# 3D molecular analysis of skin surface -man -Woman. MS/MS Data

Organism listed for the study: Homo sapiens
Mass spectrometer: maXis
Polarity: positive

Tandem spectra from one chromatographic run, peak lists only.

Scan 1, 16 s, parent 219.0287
# peak_mz | RA (%)
219.0296 | 100.0
210.0614 | 47.9
208.0101 | 51.0
190.0569 | 46.9
185.0455 | 65.6
177.0049 | 43.8
150.0171 | 93.8
141.1238 | 45.8
115.0397 | 43.8
101.9288 | 49.0

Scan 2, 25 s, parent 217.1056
# peak_mz | RA (%)
217.1042 | 100.0
207.9241 | 10.6
201.0131 | 7.6
197.0019 | 10.4
187.9368 | 8.2
165.0534 | 9.6
154.9887 | 8.8
131.0035 | 8.0
128.9550 | 10.4
121.9970 | 7.6

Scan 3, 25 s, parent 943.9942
# peak_mz | RA (%)
943.9977 | 100.0
943.9822 | 51.2
854.9190 | 34.4
752.9854 | 35.2
724.8812 | 32.8
715.8342 | 32.0
665.4836 | 32.8
512.9475 | 31.2
183.1180 | 30.4
167.0920 | 34.4

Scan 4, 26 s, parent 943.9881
# peak_mz | RA (%)
833.9357 | 66.7
741.9041 | 74.6
718.5042 | 81.0
627.0333 | 66.7
555.3030 | 100.0
492.8416 | 69.8
475.9421 | 66.7
367.9319 | 73.0
354.1286 | 79.4
219.1264 | 77.8

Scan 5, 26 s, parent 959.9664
# peak_mz | RA (%)
959.9710 | 100.0
957.9869 | 32.4
785.4117 | 32.4
755.9808 | 39.0
738.5530 | 48.6
644.4273 | 58.1
610.3787 | 44.8
488.9795 | 38.1
365.1014 | 42.8
358.8059 | 31.4

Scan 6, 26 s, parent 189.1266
# peak_mz | RA (%)
187.0922 | 78.8
171.1052 | 56.3
170.0846 | 73.7
159.9677 | 52.5
145.9561 | 51.2
143.1189 | 100.0
139.9892 | 62.5
128.9483 | 61.2
125.9851 | 48.8
117.9628 | 58.8

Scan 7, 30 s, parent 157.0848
# peak_mz | RA (%)
157.0824 | 100.0
141.0980 | 15.8
114.9929 | 21.5
111.0311 | 3.8
110.0684 | 16.9
106.9987 | 21.9
95.9386 | 19.2
92.9050 | 5.0
89.9013 | 20.8

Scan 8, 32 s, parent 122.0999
# peak_mz | RA (%)
122.0990 | 100.0
107.0708 | 32.3

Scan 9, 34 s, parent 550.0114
# peak_mz | RA (%)
547.3282 | 45.3
539.5310 | 40.6
538.5043 | 100.0
535.5034 | 41.5
527.4755 | 42.5
526.4888 | 44.3
415.9627 | 47.2
258.8801 | 54.7
157.0842 | 39.6
115.9616 | 46.2

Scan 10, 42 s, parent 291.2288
# peak_mz | RA (%)
275.2510 | 29.7
273.2253 | 34.9
271.2087 | 20.6
268.9654 | 20.6
234.9915 | 32.6
188.9860 | 22.3
176.9589 | 24.6
160.1340 | 100.0
159.0856 | 25.7
140.1047 | 33.7

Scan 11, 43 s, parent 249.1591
# peak_mz | RA (%)
249.1587 | 100.0
247.1319 | 32.9
234.8907 | 25.7
234.0985 | 26.4
227.1125 | 31.4
206.9956 | 25.7
206.9040 | 34.3
190.9413 | 27.9
164.9180 | 34.3
130.9922 | 32.9

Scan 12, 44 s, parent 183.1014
# peak_mz | RA (%)
183.0984 | 32.7
159.9718 | 33.8
143.9608 | 19.8
141.9610 | 100.0
140.9490 | 16.2
125.9873 | 32.3
113.9650 | 32.7
108.9940 | 19.8
98.9694 | 15.1
97.9713 | 17.3
